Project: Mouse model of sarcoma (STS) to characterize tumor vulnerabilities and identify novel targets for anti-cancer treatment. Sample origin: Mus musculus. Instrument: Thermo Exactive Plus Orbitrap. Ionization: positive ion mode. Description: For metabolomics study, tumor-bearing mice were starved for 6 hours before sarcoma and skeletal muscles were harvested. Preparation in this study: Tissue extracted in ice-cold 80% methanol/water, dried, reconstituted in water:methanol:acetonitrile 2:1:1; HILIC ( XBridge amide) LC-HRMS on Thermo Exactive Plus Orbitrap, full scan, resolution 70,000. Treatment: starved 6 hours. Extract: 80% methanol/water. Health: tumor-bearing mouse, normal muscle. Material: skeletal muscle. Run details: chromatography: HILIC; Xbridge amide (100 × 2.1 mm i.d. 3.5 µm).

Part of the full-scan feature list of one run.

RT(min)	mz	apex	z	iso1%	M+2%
6.66	257.075	2.5e5	1	13	-
6.66	132.094	2.4e5	-	-	-
6.66	273.049	2.0e5	1	9	-
6.66	243.053	1.2e5	-	-	-
6.66	857.586	1.0e5	1	30	-
6.66	366.187	8.6e4	1	25	-
6.66	93.070	4.5e4	-	-	-
6.66	795.567	2.8e4	-	-	-
6.68	192.066	1.1e5	-	-	-
6.68	756.552	1.1e5	1	44	-
6.68	233.152	9.7e4	-	-	-
6.68	763.595	7.3e4	-	-	-
6.68	173.081	6.3e4	-	-	-
6.68	130.050	3.1e4	-	-	-
6.68	119.073	2.3e4	-	-	-
6.70	283.033	4.0e5	1	12	-
6.70	209.092	3.3e5	1	12	-
6.70	245.077	1.9e5	-	-	-
6.70	209.056	9.6e4	-	-	-
6.70	463.302	9.3e4	1	30	-
6.70	210.050	6.6e4	-	-	-
6.70	314.092	5.5e4	-	-	-
6.70	772.526	3.7e4	-	-	-
6.70	155.045	3.4e4	-	-	-
6.70	89.035	3.3e4	-	-	-
6.70	371.033	2.7e4	-	-	-
6.70	349.234	2.6e4	-	-	-
6.70	844.526	2.4e4	-	-	-
6.72	85.029	1.1e5	-	-	-
6.72	132.117	9.3e4	-	-	-
6.72	231.074	9.0e4	-	-	-
6.72	132.053	8.7e4	-	-	-
6.72	94.065	7.3e4	-	-	-
6.72	85.027	3.1e4	-	-	-
6.72	335.128	3.1e4	-	-	-
6.72	376.172	2.6e4	-	-	-
6.74	169.134	1.2e5	-	-	-
6.74	86.088	9.4e4	-	-	-
6.74	86.105	9.2e4	-	-	-
6.74	211.144	7.0e4	-	-	-
6.74	136.076	5.0e4	-	-	-
6.74	132.302	4.4e4	-	-	-
6.74	274.274	4.1e4	-	-	-
6.74	204.042	3.5e4	-	-	-
6.76	298.097	1.5e5	-	-	-
6.76	578.442	8.4e4	1	50	-
6.76	532.437	5.6e4	-	-	-
6.76	450.245	5.3e4	-	-	-
6.76	466.223	5.0e4	1	24	-
6.76	92.733	4.4e4	-	-	-
6.76	75.031	3.2e4	-	-	-
6.76	285.031	3.2e4	-	-	-
6.76	296.089	3.1e4	-	-	-
6.78	856.583	1.9e5	-	-	-
6.78	247.094	1.9e5	-	-	-
6.78	342.170	1.1e5	-	-	-
6.78	798.542	1.0e5	1	61	13
6.78	345.187	8.7e4	1	13	-
6.78	203.139	8.5e4	-	-	-
6.78	255.119	7.7e4	-	-	-
6.78	872.557	7.7e4	1	53	-
6.78	286.115	7.3e4	-	-	-
6.78	285.166	6.3e4	-	-	-
6.78	438.243	6.0e4	-	-	-
6.78	828.552	5.1e4	-	-	-
6.78	326.193	5.1e4	-	-	-
6.78	303.177	5.1e4	-	-	-
6.78	211.076	5.0e4	-	-	-
6.78	522.876	3.8e4	-	-	-
6.78	329.143	2.9e4	-	-	-
6.80	432.238	4.2e5	1	23	-
6.80	416.261	3.9e5	1	33	12
6.80	214.093	3.6e5	1	11	16
6.80	230.070	3.3e5	-	-	-
6.80	301.144	1.4e5	-	-	-
6.80	101.107	1.1e5	-	-	-
6.80	268.141	7.4e4	-	-	-
6.80	252.102	5.7e4	-	-	-
6.80	359.104	5.4e4	-	-	-
6.80	141.102	5.0e4	-	-	-
6.80	271.097	4.9e4	-	-	-
6.80	419.171	4.0e4	-	-	-
6.80	199.064	3.8e4	-	-	-
6.80	248.043	3.6e4	-	-	-
6.80	288.075	3.6e4	-	-	-
6.80	403.193	3.4e4	-	-	-
6.80	380.257	2.9e4	-	-	-
6.82	165.051	4.3e5	-	-	-
6.82	152.057	4.2e5	-	-	-
6.82	154.084	2.3e5	-	-	-
6.82	114.128	2.0e5	-	-	-
6.82	87.044	9.9e4	-	-	-
6.82	319.154	8.2e4	-	-	-
6.82	523.378	4.3e4	-	-	-
6.82	175.072	2.7e4	-	-	-
6.82	460.225	2.3e4	-	-	-
6.82	302.085	2.1e4	-	-	-
6.84	132.108	4.2e5	-	-	-
6.84	140.038	9.4e4	-	-	-
6.84	102.103	9.3e4	-	-	-
6.84	546.489	4.9e4	1	41	-
6.84	160.108	4.3e4	-	-	-
6.84	166.073	3.9e4	-	-	-
6.84	188.055	3.8e4	-	-	-
6.84	270.060	3.5e4	-	-	-
6.84	110.071	1.9e4	-	-	-
6.86	322.055	4.6e5	1	8	7
6.86	306.081	4.0e5	1	11	-
6.86	284.099	3.3e5	1	13	-
6.86	176.066	3.1e5	1	9	-
6.86	232.103	1.6e5	1	13	16
6.86	104.992	6.4e4	-	-	-
6.86	192.040	4.7e4	-	-	-
6.86	198.038	3.8e4	-	-	-
6.86	284.973	3.0e4	-	-	-
6.86	358.703	2.8e4	-	-	-
6.86	465.318	2.5e4	-	-	-
6.88	111.092	2.3e5	-	-	-
6.88	229.086	7.1e4	-	-	-
6.88	236.125	6.7e4	-	-	-
6.88	454.220	3.8e4	-	-	-
6.88	236.075	3.4e4	-	-	-
6.88	268.999	2.9e4	-	-	-
6.88	199.022	2.1e4	-	-	-
6.90	159.028	2.0e5	1	7	-
6.90	244.079	1.9e5	1	9	-
6.90	175.002	1.2e5	-	-	-
6.90	202.119	1.2e5	-	-	-
6.90	302.197	1.1e5	-	-	-
6.90	248.081	8.8e4	-	-	-
6.90	175.119	6.2e4	-	-	-
6.90	465.346	4.9e4	-	-	-
6.90	286.034	4.0e4	-	-	-
6.90	502.325	2.8e4	-	-	-
6.90	255.134	2.6e4	-	-	-
6.90	84.620	2.6e4	-	-	-
6.90	151.097	2.6e4	-	-	-
6.90	242.114	2.5e4	-	-	-
6.90	221.046	2.5e4	-	-	-
6.90	222.098	2.5e4	-	-	-
6.90	337.143	2.5e4	-	-	-
6.90	530.865	2.4e4	-	-	-
6.90	213.109	2.3e4	-	-	-
6.90	359.125	2.3e4	-	-	-
6.90	99.055	2.2e4	-	-	-
6.90	260.150	2.1e4	-	-	-
6.92	200.086	9.9e4	-	-	-
6.92	175.058	9.1e4	-	-	-
6.92	204.087	5.2e4	-	-	-
6.92	138.055	4.4e4	-	-	-
6.92	127.098	3.1e4	-	-	-
6.95	260.053	8.8e4	-	-	-
6.95	116.118	4.3e4	-	-	-
6.95	86.060	4.0e4	-	-	-
6.95	183.113	3.4e4	-	-	-
6.95	186.076	3.2e4	-	-	-
6.95	135.044	3.0e4	-	-	-
6.95	95.060	2.8e4	-	-	-
6.97	150.113	3.9e5	1	7	-
6.97	205.048	9.5e4	-	-	-
6.97	219.134	6.1e4	-	-	-
6.97	111.067	4.6e4	-	-	-
6.97	184.064	3.3e4	-	-	-
6.97	113.060	2.8e4	-	-	-
6.97	162.076	2.6e4	-	-	-
6.97	97.040	2.1e4	-	-	-
6.97	83.536	2.0e4	-	-	-
6.97	248.097	1.9e4	-	-	-
6.99	203.053	1.7e5	-	-	-
6.99	152.047	1.2e5	-	-	-
6.99	132.078	1.1e5	-	-	-
6.99	236.150	9.6e4	-	-	-
6.99	131.118	5.3e4	-	-	-
6.99	119.019	5.2e4	-	-	-
6.99	130.159	4.6e4	-	-	-
6.99	200.128	4.4e4	-	-	-
6.99	154.044	4.4e4	-	-	-
6.99	219.027	3.9e4	-	-	-
6.99	172.097	3.6e4	-	-	-
6.99	102.128	3.1e4	-	-	-
6.99	148.097	2.7e4	-	-	-
6.99	137.059	2.7e4	-	-	-
6.99	160.097	2.6e4	-	-	-
6.99	182.082	2.2e4	-	-	-
6.99	144.066	2.1e4	-	-	-
6.99	288.181	2.0e4	-	-	-
7.01	246.095	4.7e5	-	-	-
7.01	101.071	3.0e5	-	-	-
7.01	116.986	2.7e5	-	-	-
7.01	262.069	2.4e5	1	14	-
7.01	160.046	1.2e5	-	-	-
7.01	150.078	1.2e5	-	-	-
7.01	94.045	3.6e4	-	-	-
7.01	146.093	3.5e4	-	-	-
7.01	267.049	3.1e4	-	-	-
7.01	134.996	2.9e4	-	-	-
7.01	145.076	2.6e4	-	-	-
7.01	130.098	2.4e4	-	-	-
7.01	176.023	2.4e4	-	-	-
7.01	99.531	2.2e4	-	-	-
7.01	162.113	2.1e4	-	-	-
7.01	399.770	1.9e4	-	-	-
7.01	198.989	1.9e4	-	-	-
7.01	162.043	1.9e4	-	-	-
7.03	224.113	3.7e5	1	9	-
7.03	181.029	3.4e5	-	-	-
7.03	143.036	2.4e5	-	-	-
7.03	116.107	1.6e5	-	-	-
7.03	98.984	1.1e5	-	-	-
7.03	206.103	6.7e4	-	-	-
7.03	176.056	4.2e4	-	-	-
7.03	98.071	3.4e4	-	-	-
7.03	208.134	2.7e4	-	-	-
7.03	85.028	2.4e4	-	-	-
7.03	240.109	2.1e4	-	-	-
7.03	183.044	2.1e4	-	-	-
7.03	168.052	1.9e4	-	-	-
7.06	247.058	1.4e5	-	-	-
7.06	588.111	1.2e5	1	26	-
7.06	170.048	6.7e4	-	-	-
7.06	237.087	4.3e4	-	-	-
7.06	317.165	3.4e4	-	-	-
7.06	152.057	2.7e4	-	-	-
7.06	103.006	2.6e4	-	-	-
7.06	128.071	2.6e4	-	-	-
7.06	161.030	2.6e4	-	-	-
7.06	258.998	2.1e4	-	-	-
7.08	221.092	4.0e4	-	-	-
7.08	176.140	3.8e4	-	-	-
7.08	183.062	3.6e4	-	-	-
7.08	124.059	2.5e4	-	-	-
7.08	102.009	2.3e4	-	-	-
7.08	238.100	2.1e4	-	-	-
7.10	232.049	9.7e4	-	-	-
7.10	85.029	9.5e4	-	-	-
7.10	240.121	9.3e4	-	-	-
7.10	82.014	8.7e4	-	-	-
7.10	102.055	8.5e4	-	-	-
7.10	248.027	7.6e4	-	-	-
7.10	180.979	6.8e4	-	-	-
7.10	87.026	6.4e4	-	-	-
7.10	102.103	5.3e4	-	-	-
7.10	213.055	5.1e4	-	-	-
7.10	194.022	4.7e4	-	-	-
7.10	229.032	4.5e4	-	-	-
7.10	206.016	2.9e4	-	-	-
7.10	188.005	2.6e4	-	-	-
7.10	98.979	2.5e4	-	-	-
7.10	174.044	2.4e4	-	-	-
7.12	261.181	3.1e5	1	13	-
7.12	125.025	3.1e5	-	-	-
7.12	216.055	2.8e5	1	6	-
7.12	200.077	2.3e5	-	-	-
7.12	158.129	1.7e5	-	-	-
7.12	283.163	1.3e5	-	-	-
7.12	102.968	6.5e4	-	-	-
7.12	123.040	5.4e4	-	-	-
7.12	247.177	4.4e4	-	-	-
7.12	311.197	4.4e4	-	-	-
7.12	258.144	3.9e4	-	-	-
7.12	236.163	3.8e4	-	-	-
7.12	151.058	3.8e4	-	-	-
7.12	564.426	3.7e4	-	-	-
7.12	200.023	3.1e4	-	-	-
7.12	182.032	2.8e4	-	-	-
7.12	202.075	2.7e4	-	-	-
7.14	130.086	2.7e5	-	-	-
7.14	82.998	1.6e5	1	8	25
7.14	101.008	1.5e5	-	-	-
7.14	118.096	1.4e5	-	-	-
7.14	118.129	8.3e4	-	-	-
7.14	184.046	6.7e4	-	-	-
7.14	97.991	4.7e4	-	-	-
7.14	200.140	4.4e4	-	-	-
7.14	157.975	4.1e4	-	-	-
7.14	100.024	3.8e4	-	-	-
7.14	182.058	3.7e4	-	-	-
7.14	96.078	3.4e4	-	-	-
7.14	223.108	3.4e4	-	-	-
7.14	299.137	3.2e4	-	-	-
7.14	159.016	2.8e4	-	-	-
7.16	141.139	8.6e4	-	-	-
7.16	274.092	5.5e4	-	-	-
7.16	203.139	5.2e4	-	-	-
7.16	190.026	5.0e4	-	-	-
7.16	158.997	4.0e4	-	-	-
7.16	177.007	3.2e4	-	-	-
7.16	279.039	2.2e4	-	-	-
7.16	240.987	2.0e4	-	-	-
7.19	102.091	2.0e5	-	-	-
7.19	246.134	1.7e5	-	-	-
7.19	195.121	9.7e4	-	-	-
7.19	146.165	8.6e4	-	-	-
7.19	252.144	5.4e4	-	-	-
7.19	273.109	5.3e4	-	-	-
7.19	192.160	4.2e4	-	-	-
7.19	322.107	3.6e4	-	-	-
7.19	296.145	3.5e4	-	-	-
7.20	191.016	1.5e5	-	-	-
7.20	229.155	1.2e5	-	-	-
7.20	178.087	1.0e5	-	-	-
7.20	132.077	9.7e4	-	-	-
7.20	220.082	9.1e4	-	-	-
7.20	298.097	8.5e4	-	-	-
7.20	165.114	7.9e4	-	-	-
7.20	125.107	6.2e4	-	-	-
7.22	160.076	4.5e5	-	-	-
7.22	396.023	2.8e5	-	-	-
7.22	186.113	1.4e5	-	-	-
7.22	648.062	1.3e5	-	-	-
7.22	539.022	1.1e5	-	-	-
7.22	583.049	8.3e4	-	-	-
7.22	764.078	7.9e4	-	-	-
7.22	236.149	7.9e4	-	-	-
7.22	400.029	7.2e4	-	-	-
7.22	448.350	7.0e4	-	-	-
7.22	257.117	6.0e4	-	-	-
7.22	97.344	5.8e4	-	-	-
7.22	242.114	4.1e4	-	-	-
7.24	163.978	4.3e5	-	-	-
7.24	273.019	3.4e5	-	-	-
7.24	457.532	1.9e5	1	22	-
7.24	770.071	1.7e5	-	-	-
7.24	575.558	1.7e5	-	-	-
7.24	108.996	1.2e5	-	-	-
7.24	109.011	9.0e4	-	-	-
7.24	832.579	4.5e4	-	-	-
7.26	884.624	4.8e5	1	75	-
7.26	822.618	3.9e5	2	142	-
7.26	332.518	1.9e5	-	-	-
7.26	324.529	1.9e5	-	-	-
7.26	83.454	1.8e5	-	-	-
7.26	399.022	1.6e5	-	-	-
7.26	271.008	1.5e5	-	-	-
7.26	76.509	1.5e5	-	-	-
7.26	97.345	1.4e5	-	-	-
7.26	831.629	1.3e5	-	-	-
7.26	393.078	1.3e5	-	-	-
7.26	130.017	1.2e5	-	-	-
7.26	888.097	1.1e5	-	-	-
7.26	833.577	5.7e4	-	-	-
7.26	831.131	5.1e4	-	-	-
7.26	507.140	4.3e4	-	-	-
7.28	768.623	4.7e5	2	143	-
7.28	80.964	4.4e5	-	-	-
7.28	91.054	3.6e5	-	-	-
7.28	505.057	3.2e5	-	-	-
7.28	635.095	2.7e5	2	122	-
7.28	582.548	2.7e5	1	42	-
7.28	447.347	2.7e5	-	-	-
7.28	158.154	2.6e5	-	-	-
7.28	95.049	2.5e5	-	-	-
7.28	130.022	2.2e5	-	-	-
7.28	885.124	1.9e5	1	81	-
7.28	637.069	1.8e5	2	71	-
7.28	564.075	1.7e5	-	-	-
7.28	129.014	1.6e5	-	-	-
7.28	762.082	1.5e5	-	-	-
7.28	572.088	1.5e5	-	-	-
7.28	645.055	1.4e5	2	40	-
7.28	565.073	1.4e5	-	-	-
7.28	682.140	1.1e5	-	-	-
7.28	893.136	1.1e5	-	-	-
7.28	254.030	7.1e4	-	-	-
7.28	643.107	7.0e4	-	-	-
7.28	414.566	5.5e4	-	-	-
7.28	96.995	5.3e4	-	-	-
7.28	513.050	5.2e4	-	-	-
7.28	90.400	4.8e4	-	-	-
7.28	396.523	3.1e4	-	-	-
7.30	119.049	4.6e5	-	-	-
7.30	307.096	4.2e5	-	-	-
7.30	387.537	4.2e5	1	35	-
7.30	699.576	2.4e5	2	55	-
7.30	574.559	2.4e5	2	52	-
7.30	501.567	2.2e5	-	-	-
7.30	395.526	1.9e5	-	-	-
7.30	255.028	1.6e5	-	-	-
7.30	707.563	1.6e5	-	-	-
7.30	824.591	1.5e5	-	-	-
7.30	520.040	1.5e5	1	28	-
7.30	763.083	1.5e5	-	-	-
7.30	830.629	1.4e5	-	-	-
7.30	150.000	1.4e5	-	-	-
7.30	389.033	1.2e5	-	-	-
7.30	270.512	1.2e5	-	-	-
7.30	525.045	1.1e5	-	-	-
7.30	684.620	9.6e4	-	-	-
7.32	523.050	4.6e5	-	-	-
7.32	493.131	4.3e5	-	-	-
7.32	148.097	4.1e5	-	-	-
7.32	241.204	3.3e5	-	-	-
7.32	276.101	2.1e5	-	-	-
7.32	557.125	2.0e5	-	-	-
7.32	318.191	1.7e5	-	-	-
7.32	400.017	1.6e5	-	-	-
7.32	132.077	1.3e5	-	-	-
7.32	262.021	1.3e5	-	-	-
7.32	743.159	1.1e5	-	-	-
7.32	74.024	8.0e4	-	-	-
